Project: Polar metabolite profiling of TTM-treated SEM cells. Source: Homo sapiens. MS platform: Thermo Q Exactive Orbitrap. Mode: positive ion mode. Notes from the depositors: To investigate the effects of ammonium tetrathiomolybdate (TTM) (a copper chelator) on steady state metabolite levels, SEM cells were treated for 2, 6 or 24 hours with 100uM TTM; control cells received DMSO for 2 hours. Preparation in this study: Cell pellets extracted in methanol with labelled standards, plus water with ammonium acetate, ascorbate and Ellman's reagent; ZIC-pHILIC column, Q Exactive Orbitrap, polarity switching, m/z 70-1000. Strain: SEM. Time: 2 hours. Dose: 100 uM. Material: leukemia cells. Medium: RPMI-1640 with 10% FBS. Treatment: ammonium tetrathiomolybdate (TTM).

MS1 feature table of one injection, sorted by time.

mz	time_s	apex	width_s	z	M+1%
320.135	426	1.5e5	36	-	-
229.119	426	1.3e5	20	-	-
160.181	426	1.3e5	21	-	-
126.128	426	1.1e5	13	-	-
227.075	426	1.0e5	13	-	-
327.159	427	6.1e5	17	-	-
96.081	427	2.1e5	91	-	-
217.119	427	1.6e5	43	-	-
240.181	427	1.4e5	10	-	-
136.062	427	1.3e5	31	-	-
152.071	427	1.2e5	9	-	-
109.102	427	1.2e5	20	-	-
367.095	427	1.1e5	7	-	-
75.076	429	7.5e5	17	-	-
178.160	429	3.9e5	139	-	-
157.098	429	2.3e5	27	-	-
136.022	429	1.6e5	31	-	-
155.107	429	1.5e5	30	-	-
526.433	429	1.4e5	20	-	-
195.038	430	5.5e5	12	-	-
294.133	430	3.7e5	12	-	-
263.070	430	2.2e5	15	-	-
449.339	430	1.6e5	84	-	-
242.159	430	1.5e5	17	-	-
413.023	430	1.4e5	18	-	-
387.141	430	1.3e5	10	-	-
786.166	431	2.8e5	20	-	-
151.050	431	1.4e5	18	-	-
150.067	431	9.7e4	12	-	-
99.056	431	9.4e4	8	-	-
157.134	432	3.1e5	137	-	-
174.054	432	1.6e5	13	-	-
269.114	433	8.4e5	31	-	-
722.512	433	2.1e5	171	-	-
189.124	433	2.0e5	13	-	-
482.407	433	1.6e5	16	-	-
196.072	433	1.4e5	14	-	-
424.364	433	1.2e5	18	-	-
142.087	433	9.8e4	6	-	-
202.083	434	2.5e5	18	-	-
360.130	434	1.6e5	10	-	-
402.126	434	1.5e5	7	-	-
441.166	434	1.3e5	7	-	-
117.139	434	1.1e5	7	-	-
124.087	435	8.2e5	623	-	-
261.072	435	1.9e5	12	-	-
116.144	435	1.2e5	10	-	-
181.061	437	1.5e5	53	-	-
227.056	438	2.5e5	22	-	-
131.118	438	1.7e5	84	-	-
130.159	439	8.0e5	103	-	-
159.158	439	4.8e5	93	-	-
402.104	439	1.5e5	10	-	-
150.998	439	1.5e5	8	-	-
170.082	439	1.5e5	13	-	-
284.197	439	1.3e5	9	-	-
123.044	440	8.9e5	15	-	-
238.073	440	6.2e5	16	-	-
341.099	440	4.1e5	16	-	-
258.989	440	4.0e5	13	-	-
255.017	440	1.9e5	9	-	-
214.100	440	1.4e5	8	-	-
156.102	440	1.4e5	13	-	-
170.093	441	8.4e5	91	-	-
130.068	441	7.1e5	15	-	-
191.106	441	5.1e5	10	-	-
127.076	441	4.6e5	15	-	-
156.075	441	4.3e5	12	-	-
113.035	441	4.0e5	18	-	-
305.087	441	3.6e5	29	-	-
347.098	441	2.4e5	28	-	-
163.006	441	2.4e5	9	-	-
348.141	441	2.3e5	15	-	-
344.135	441	2.2e5	15	-	-
118.065	441	2.2e5	25	-	-
391.012	441	1.9e5	8	-	-
265.011	441	1.8e5	14	-	-
312.071	441	1.7e5	25	-	-
459.140	441	1.6e5	7	-	-
244.191	441	1.5e5	24	-	-
357.130	441	1.4e5	9	-	-
118.050	441	1.3e5	14	-	-
119.049	442	4.6e5	14	-	-
147.044	442	4.5e5	15	-	-
276.999	442	3.1e5	16	-	-
336.157	442	2.9e5	18	-	-
207.106	442	1.7e5	8	-	-
251.067	442	1.7e5	12	-	-
275.076	442	1.5e5	14	-	-
336.110	442	1.4e5	13	-	-
274.112	442	1.3e5	9	-	-
384.093	442	1.3e5	10	-	-
128.071	444	5.3e5	16	-	-
229.155	444	5.3e5	14	-	-
254.033	444	3.7e5	13	-	-
275.136	444	2.3e5	15	-	-
277.104	444	2.1e5	8	-	-
144.097	444	1.9e5	8	-	-
354.977	444	1.9e5	13	-	-
151.080	444	1.7e5	14	-	-
